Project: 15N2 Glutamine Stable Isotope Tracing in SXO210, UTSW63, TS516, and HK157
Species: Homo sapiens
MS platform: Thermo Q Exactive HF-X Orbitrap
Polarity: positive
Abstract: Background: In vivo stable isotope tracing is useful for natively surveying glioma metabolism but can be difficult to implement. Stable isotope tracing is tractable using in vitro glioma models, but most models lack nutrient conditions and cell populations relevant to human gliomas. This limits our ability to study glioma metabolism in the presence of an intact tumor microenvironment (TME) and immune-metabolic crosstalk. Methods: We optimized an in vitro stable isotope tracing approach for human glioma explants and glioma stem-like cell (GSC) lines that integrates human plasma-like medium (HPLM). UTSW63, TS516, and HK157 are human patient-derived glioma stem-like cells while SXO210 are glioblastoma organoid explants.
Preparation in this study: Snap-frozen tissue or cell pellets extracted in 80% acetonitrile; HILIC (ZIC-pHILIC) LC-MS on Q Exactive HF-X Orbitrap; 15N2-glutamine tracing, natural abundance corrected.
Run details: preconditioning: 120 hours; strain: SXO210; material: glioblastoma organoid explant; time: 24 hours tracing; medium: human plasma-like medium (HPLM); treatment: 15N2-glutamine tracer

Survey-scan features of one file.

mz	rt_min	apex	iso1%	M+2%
771.570	2.02	6.6e5	-	-
819.607	2.02	6.1e5	-	-
790.535	2.02	5.6e5	-	-
795.572	2.02	4.5e5	-	-
270.315	2.02	4.3e5	-	-
484.382	2.02	4.2e5	-	-
728.557	2.02	3.7e5	-	-
371.100	2.02	3.7e5	-	-
165.113	2.02	3.6e5	-	-
99.580	2.02	3.6e5	-	-
585.373	2.02	3.2e5	-	-
763.601	2.04	1.3e6	-	-
814.624	2.04	9.1e5	59	-
400.361	2.04	8.4e5	-	-
775.544	2.04	6.0e5	-	-
403.349	2.04	5.7e5	-	-
718.572	2.04	4.9e5	-	-
476.304	2.04	4.6e5	-	-
804.550	2.04	4.6e5	-	-
791.624	2.04	4.5e5	-	-
830.566	2.04	4.3e5	-	-
741.525	2.04	4.1e5	-	-
837.618	2.06	1.2e6	-	-
748.526	2.06	1.1e6	-	-
738.541	2.06	8.3e5	-	-
824.650	2.06	6.5e5	-	-
749.587	2.06	6.2e5	-	-
506.359	2.06	5.9e5	-	-
726.540	2.06	4.4e5	-	-
86.950	2.06	2.5e5	-	-
84.508	2.08	1.3e6	-	-
384.309	2.08	9.1e5	-	-
242.283	2.08	6.1e5	-	-
798.630	2.08	5.2e5	-	-
708.543	2.08	2.9e5	-	-
763.592	2.10	1.2e6	-	-
744.588	2.10	5.6e5	-	-
745.592	2.10	5.5e5	-	-
793.554	2.10	5.3e5	-	-
704.519	2.10	5.0e5	-	-
823.639	2.10	4.9e5	-	-
731.539	2.10	3.7e5	-	-
521.342	2.12	1.2e6	-	-
473.401	2.12	7.5e5	-	-
494.382	2.14	7.1e5	-	-
792.495	2.14	5.3e5	-	-
548.368	2.14	4.8e5	-	-
526.290	2.14	4.3e5	-	-
235.120	2.14	3.9e5	-	-
756.580	2.14	3.7e5	-	-
496.398	2.14	3.5e5	-	-
745.555	2.14	3.4e5	-	-
283.174	2.14	3.4e5	-	-
372.177	2.14	3.2e5	-	-
484.281	2.14	2.9e5	-	-
510.353	2.16	1.3e6	30	-
490.351	2.16	3.7e5	-	-
76.039	2.16	2.6e5	-	-
309.126	2.18	1.2e6	-	-
392.291	2.18	4.3e5	-	-
510.390	2.19	1.3e6	33	-
770.567	2.19	9.2e5	-	-
441.331	2.19	7.6e5	-	-
480.343	2.19	7.2e5	-	-
100.075	2.19	6.0e5	-	-
272.184	2.19	5.6e5	-	-
782.602	2.19	5.4e5	-	-
218.211	2.19	4.6e5	-	-
180.174	2.19	4.3e5	-	-
165.113	2.19	3.0e5	-	-
311.221	2.19	3.0e5	-	-
492.367	2.21	1.5e6	33	-
358.294	2.21	1.1e6	-	-
518.320	2.21	8.6e5	-	-
105.042	2.21	8.5e5	-	-
465.339	2.21	7.4e5	-	-
395.178	2.21	4.3e5	-	-
124.999	2.21	3.3e5	-	-
462.211	2.23	3.1e5	-	-
464.312	2.25	1.4e6	34	-
482.358	2.25	1.3e6	32	-
198.185	2.25	4.8e5	-	-
262.200	2.25	3.3e5	-	-
369.282	2.27	1.1e6	-	-
388.392	2.27	8.6e5	-	-
122.096	2.27	6.6e5	-	-
240.231	2.27	3.8e5	-	-
359.297	2.27	3.7e5	-	-
468.307	2.29	1.5e6	-	-
342.263	2.29	1.5e6	-	-
480.307	2.29	1.3e6	-	-
343.294	2.29	1.1e6	-	-
430.351	2.29	1.0e6	-	-
438.296	2.29	8.1e5	-	-
468.343	2.29	5.8e5	-	-
653.548	2.29	5.5e5	-	-
274.164	2.29	4.9e5	-	-
388.253	2.29	4.4e5	-	-
745.618	2.29	4.3e5	-	-
445.184	2.29	4.3e5	-	-
190.143	2.29	4.1e5	-	-
113.070	2.31	1.3e6	-	-
651.532	2.31	1.0e6	-	-
454.291	2.31	8.5e5	-	-
97.039	2.31	7.9e5	-	-
122.697	2.31	5.1e5	-	-
221.084	2.31	3.8e5	-	-
356.278	2.31	3.5e5	-	-
340.393	2.33	1.1e6	-	-
412.304	2.33	8.0e5	-	-
326.377	2.33	6.5e5	-	-
164.081	2.33	5.7e5	-	-
504.306	2.33	4.8e5	-	-
123.063	2.35	1.5e6	-	-
123.060	2.35	1.2e6	-	-
316.247	2.35	8.0e5	-	-
123.047	2.36	1.2e6	-	-
154.086	2.36	1.1e6	-	-
125.062	2.36	7.1e5	-	-
811.666	2.36	6.4e5	-	-
300.201	2.36	5.6e5	-	-
333.344	2.38	1.5e6	-	-
83.082	2.38	1.2e6	-	-
652.536	2.38	7.1e5	-	-
333.931	2.38	6.7e5	-	-
83.332	2.38	5.6e5	-	-
331.318	2.38	4.5e5	-	-
279.090	2.40	1.3e6	-	-
754.571	2.40	9.8e5	-	-
176.070	2.42	3.6e5	-	-
332.281	2.44	8.8e5	-	-
332.294	2.44	7.9e5	-	-
606.552	2.44	7.8e5	-	-
330.741	2.44	7.7e5	-	-
789.544	2.44	4.9e5	-	-
134.096	2.44	4.8e5	-	-
312.361	2.46	1.1e6	-	-
123.030	2.46	1.0e6	-	-
335.340	2.46	9.3e5	-	-
374.340	2.46	6.1e5	-	-
655.564	2.46	5.5e5	-	-
77.799	2.46	4.5e5	-	-
96.044	2.46	4.4e5	-	-
304.269	2.52	1.5e6	-	-
118.086	2.52	1.4e6	-	-
307.309	2.52	1.1e6	-	-
332.364	2.52	8.8e5	-	-
423.328	2.52	7.9e5	-	-
300.468	2.52	6.3e5	-	-
77.857	2.52	4.1e5	-	-
788.541	2.53	8.3e5	-	-
305.701	2.53	8.2e5	-	-
483.325	2.53	6.4e5	-	-
76.325	2.53	5.2e5	-	-
332.302	2.53	4.7e5	-	-
77.788	2.55	3.7e5	-	-
747.606	2.55	3.0e5	-	-
195.122	2.57	1.1e6	-	-
302.907	2.57	7.5e5	-	-
797.622	2.57	4.6e5	-	-
76.074	2.59	1.5e6	-	-
131.089	2.59	1.1e6	-	-
76.324	2.59	6.0e5	-	-
781.592	2.59	5.5e5	-	-
305.401	2.61	7.9e5	-	-
134.097	2.61	4.5e5	-	-
838.629	2.63	4.2e5	-	-
304.257	2.65	1.5e6	-	-
304.263	2.65	1.2e6	-	-
304.339	2.65	1.1e6	-	-
368.278	2.65	7.9e5	-	-
305.205	2.65	7.9e5	-	-
498.343	2.65	6.2e5	-	-
304.236	2.65	4.5e5	-	-
242.283	2.65	3.0e5	-	-
304.322	2.67	1.4e6	-	-
285.334	2.67	4.9e5	-	-
112.075	2.67	4.9e5	-	-
438.320	2.67	3.8e5	-	-
77.800	2.67	3.4e5	-	-
304.319	2.69	1.6e6	-	-
346.309	2.69	1.4e6	-	-
165.113	2.69	5.3e5	-	-
763.599	2.69	5.0e5	-	-
386.325	2.69	4.2e5	-	-
226.619	2.69	3.3e5	-	-
305.260	2.71	3.2e5	-	-
225.197	2.72	1.1e6	-	-
304.332	2.72	1.1e6	-	-
100.075	2.72	5.7e5	-	-
811.667	2.72	4.2e5	-	-
212.164	2.72	3.2e5	-	-
304.580	2.74	3.7e5	-	-
212.603	2.74	3.7e5	-	-
119.060	2.74	2.9e5	-	-
123.057	2.76	8.2e5	-	-
104.107	2.76	5.0e5	-	-
798.539	2.76	4.0e5	-	-
521.341	2.76	3.9e5	-	-
744.551	2.76	3.7e5	-	-
